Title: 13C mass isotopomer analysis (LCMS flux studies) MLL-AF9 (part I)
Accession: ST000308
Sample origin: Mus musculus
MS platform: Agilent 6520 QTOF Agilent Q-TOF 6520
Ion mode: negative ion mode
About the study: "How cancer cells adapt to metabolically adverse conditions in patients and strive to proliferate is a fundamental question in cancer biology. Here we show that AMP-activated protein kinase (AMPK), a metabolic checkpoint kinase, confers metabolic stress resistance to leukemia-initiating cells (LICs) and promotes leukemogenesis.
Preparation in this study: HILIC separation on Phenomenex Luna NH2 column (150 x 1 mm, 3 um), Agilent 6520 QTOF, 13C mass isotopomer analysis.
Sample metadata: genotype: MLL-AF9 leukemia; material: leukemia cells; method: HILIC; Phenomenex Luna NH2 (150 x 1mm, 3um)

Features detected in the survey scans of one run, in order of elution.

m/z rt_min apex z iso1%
194.954 18.78 1.3e3 - -
463.970 18.79 3.4e3 - -
234.921 18.79 1.3e3 - -
402.993 18.83 3.4e3 - -
594.843 18.83 2.3e3 - -
126.903 18.83 1.7e3 - -
556.884 18.83 1.7e3 - -
652.046 18.84 1.9e3 - -
558.874 18.84 1.8e3 - -
504.943 18.86 1.5e3 - -
527.277 18.86 1.3e3 - -
136.935 18.94 2.5e3 - -
141.016 18.96 1.6e3 - -
389.118 18.96 1.4e3 - -
317.094 18.99 1.5e3 - -
766.106 19.01 3.4e3 1 31
382.548 19.01 1.8e3 - -
529.287 19.03 2.3e3 - -
471.256 19.03 1.3e3 - -
143.106 19.04 1.3e3 - -
486.248 19.06 2.4e3 - -
358.154 19.06 1.7e3 - -
330.080 19.06 1.5e3 - -
304.063 19.06 1.4e3 - -
311.909 19.06 1.3e3 - -
513.295 19.08 2.8e3 - -
501.264 19.08 2.3e3 - -
207.070 19.08 1.7e3 - -
804.061 19.08 1.3e3 - -
276.047 19.08 1.2e3 - -
489.274 19.11 2.2e3 - -
330.602 19.11 1.7e3 - -
502.254 19.11 1.3e3 - -
327.029 19.11 1.3e3 - -
289.093 19.11 1.3e3 - -
744.087 19.13 2.0e3 - -
214.914 19.13 1.6e3 - -
390.130 19.13 1.3e3 - -
515.282 19.14 2.9e3 - -
331.106 19.18 2.7e3 - -
531.285 19.18 1.4e3 - -
517.269 19.19 1.8e3 - -
248.047 19.19 1.5e3 - -
458.220 19.19 1.4e3 - -
379.909 19.21 1.4e3 - -
488.273 19.23 1.7e3 - -
472.248 19.24 2.4e3 1 40
317.096 19.26 1.5e3 - -
422.106 19.29 1.3e3 - -
502.254 19.29 1.2e3 - -
261.056 19.31 1.6e3 - -
283.265 19.32 1.6e3 - -
499.278 19.32 1.4e3 - -
956.981 19.32 1.3e3 - -
195.809 19.36 2.1e3 - -
423.096 19.36 1.5e3 - -
248.042 19.39 1.4e3 - -
338.988 19.39 1.3e3 - -
198.953 19.41 2.0e3 - -
389.123 19.41 1.7e3 - -
327.033 19.41 1.2e3 - -
261.058 19.42 1.2e3 - -
488.271 19.44 1.4e3 - -
197.806 19.47 2.1e3 - -
288.067 19.47 1.5e3 - -
501.264 19.51 1.9e3 - -
635.248 19.51 1.8e3 - -
672.222 19.57 1.7e3 - -
294.992 19.57 1.4e3 - -
559.937 19.61 2.7e3 - -
143.107 19.61 1.6e3 - -
460.227 19.61 1.2e3 - -
261.056 19.62 1.5e3 - -
531.280 19.66 1.2e3 - -
347.091 19.71 1.6e3 - -
535.081 19.72 1.2e3 2 40
471.255 19.74 1.2e3 - -
207.068 19.76 1.7e3 - -
670.222 19.77 2.4e3 - -
672.224 19.81 1.6e3 - -
488.266 19.82 1.2e3 - -
389.119 19.84 1.5e3 - -
337.898 19.87 1.3e3 - -
503.273 19.91 2.6e3 - -
271.157 19.91 1.8e3 - -
214.913 19.92 1.8e3 - -
358.157 19.92 1.3e3 - -
335.899 19.97 1.3e3 - -
329.092 20.02 1.9e3 - -
195.032 20.04 1.4e3 - -
390.125 20.06 1.3e3 - -
157.122 20.07 2.2e3 - -
379.907 20.07 2.0e3 - -
115.075 20.07 1.5e3 - -
489.273 20.11 2.2e3 - -
1006.117 20.11 1.7e3 - -
110.898 20.11 1.5e3 - -
288.067 20.11 1.4e3 - -
1005.948 20.14 1.4e3 2 96
304.062 20.16 1.3e3 - -
